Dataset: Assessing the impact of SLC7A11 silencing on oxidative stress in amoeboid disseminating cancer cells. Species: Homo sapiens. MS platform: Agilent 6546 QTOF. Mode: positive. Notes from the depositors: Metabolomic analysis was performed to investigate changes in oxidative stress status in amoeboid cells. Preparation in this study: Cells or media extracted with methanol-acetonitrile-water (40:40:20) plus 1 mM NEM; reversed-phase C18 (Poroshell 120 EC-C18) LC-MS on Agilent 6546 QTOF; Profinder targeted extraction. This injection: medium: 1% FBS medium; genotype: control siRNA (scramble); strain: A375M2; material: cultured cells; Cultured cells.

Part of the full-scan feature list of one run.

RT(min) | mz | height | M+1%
11.59 | 313.114 | 4.6e4 | -
11.59 | 330.142 | 4.3e4 | 21
11.67 | 247.103 | 4.3e4 | -
11.69 | 443.186 | 3.1e4 | -
11.92 | 324.048 | 9.6e4 | 18
11.99 | 353.219 | 1.2e5 | 26
11.99 | 162.126 | 3.3e4 | -
12.07 | 245.126 | 8.0e5 | 15
12.07 | 313.113 | 2.3e5 | 20
12.07 | 119.072 | 1.4e5 | -
12.07 | 291.131 | 1.0e5 | 19
12.07 | 118.064 | 4.4e4 | -
12.14 | 185.113 | 4.9e4 | -
12.36 | 399.196 | 1.1e5 | 29
12.37 | 377.214 | 2.9e4 | -
12.42 | 1022.635 | 6.0e4 | -
12.42 | 318.139 | 4.0e4 | -
12.42 | 1024.732 | 3.3e4 | -
12.44 | 1277.916 | 7.0e4 | -
12.44 | 1135.814 | 6.4e4 | 104
12.44 | 1277.664 | 5.5e4 | 91
12.44 | 1022.334 | 5.2e4 | -
12.44 | 929.759 | 5.0e4 | -
12.44 | 1135.703 | 4.3e4 | 189
12.44 | 1022.233 | 4.0e4 | 132
12.44 | 929.486 | 3.5e4 | -
12.44 | 1024.632 | 3.4e4 | -
12.44 | 1022.834 | 3.2e4 | -
12.44 | 1022.933 | 3.0e4 | -
12.44 | 929.850 | 2.9e4 | -
12.44 | 1135.593 | 2.8e4 | 273
12.44 | 1278.417 | 2.8e4 | -
12.46 | 1022.435 | 6.8e4 | -
12.46 | 1277.791 | 6.8e4 | 11
12.46 | 1022.535 | 6.6e4 | -
12.46 | 1277.538 | 4.3e4 | 142
12.46 | 929.577 | 4.0e4 | -
12.46 | 929.670 | 3.7e4 | -
12.46 | 1024.832 | 3.1e4 | -
12.47 | 367.234 | 1.7e5 | 32
12.47 | 372.149 | 5.5e4 | 23
12.47 | 190.084 | 4.5e4 | -
12.51 | 243.277 | 8.9e4 | 18
12.51 | 443.185 | 6.7e4 | 27
12.52 | 425.381 | 6.9e4 | 28
12.54 | 298.318 | 5.8e4 | 20
12.76 | 443.185 | 3.7e4 | 24
12.89 | 385.143 | 3.4e4 | 25
13.09 | 460.353 | 1.2e5 | 27
13.12 | 355.329 | 4.1e5 | 24
13.44 | 346.256 | 8.0e4 | 20
13.47 | 287.303 | 4.0e5 | 21
13.47 | 270.277 | 3.2e4 | 25
13.49 | 269.133 | 5.1e4 | 14
13.51 | 328.160 | 3.8e5 | 18
13.51 | 357.345 | 3.6e5 | 26
13.51 | 375.355 | 4.1e4 | 34
13.59 | 357.085 | 4.2e4 | 20
13.64 | 446.215 | 5.8e4 | 26
13.74 | 236.898 | 3.1e4 | -
13.74 | 333.249 | 3.1e4 | 18
13.86 | 266.170 | 3.2e4 | -
14.34 | 536.279 | 3.5e4 | 28
14.39 | 242.282 | 4.4e4 | 20
14.48 | 359.324 | 8.4e4 | 24
14.51 | 648.223 | 6.2e4 | 33
14.53 | 496.336 | 4.0e4 | -
14.61 | 368.325 | 2.5e5 | 24
14.69 | 550.429 | 3.0e4 | 49
14.71 | 406.200 | 1.3e5 | 37
14.74 | 345.085 | 4.6e4 | 21
14.76 | 320.256 | 1.1e5 | 29
14.76 | 147.079 | 3.1e4 | 11
14.78 | 336.251 | 5.4e4 | 27
14.89 | 274.272 | 4.9e4 | 27
14.89 | 313.356 | 2.9e4 | 24
14.91 | 257.134 | 1.9e5 | 15
14.93 | 355.366 | 3.4e5 | 25
14.93 | 213.145 | 1.5e5 | 11
14.93 | 338.339 | 4.0e4 | -
14.96 | 423.367 | 1.4e5 | 29
14.98 | 318.298 | 4.6e4 | 16
14.99 | 523.176 | 1.0e5 | 33
15.08 | 339.371 | 1.6e6 | 27
15.09 | 322.345 | 2.2e5 | 28
15.13 | 249.220 | 3.8e4 | 19
15.16 | 399.196 | 4.2e4 | 24
15.16 | 505.331 | 3.5e4 | 26
15.38 | 397.181 | 3.6e4 | 21
15.39 | 288.288 | 5.4e4 | 23
15.41 | 648.223 | 3.0e4 | 35
15.46 | 261.223 | 6.3e4 | 20
15.46 | 501.387 | 3.1e4 | 30
15.64 | 288.288 | 3.4e4 | 25
15.66 | 214.252 | 1.3e5 | 17
15.68 | 648.224 | 2.7e5 | 32
15.68 | 664.197 | 3.5e4 | 39
15.71 | 431.092 | 5.5e4 | 27
15.71 | 453.074 | 3.4e4 | 34
15.76 | 230.246 | 3.9e4 | 19
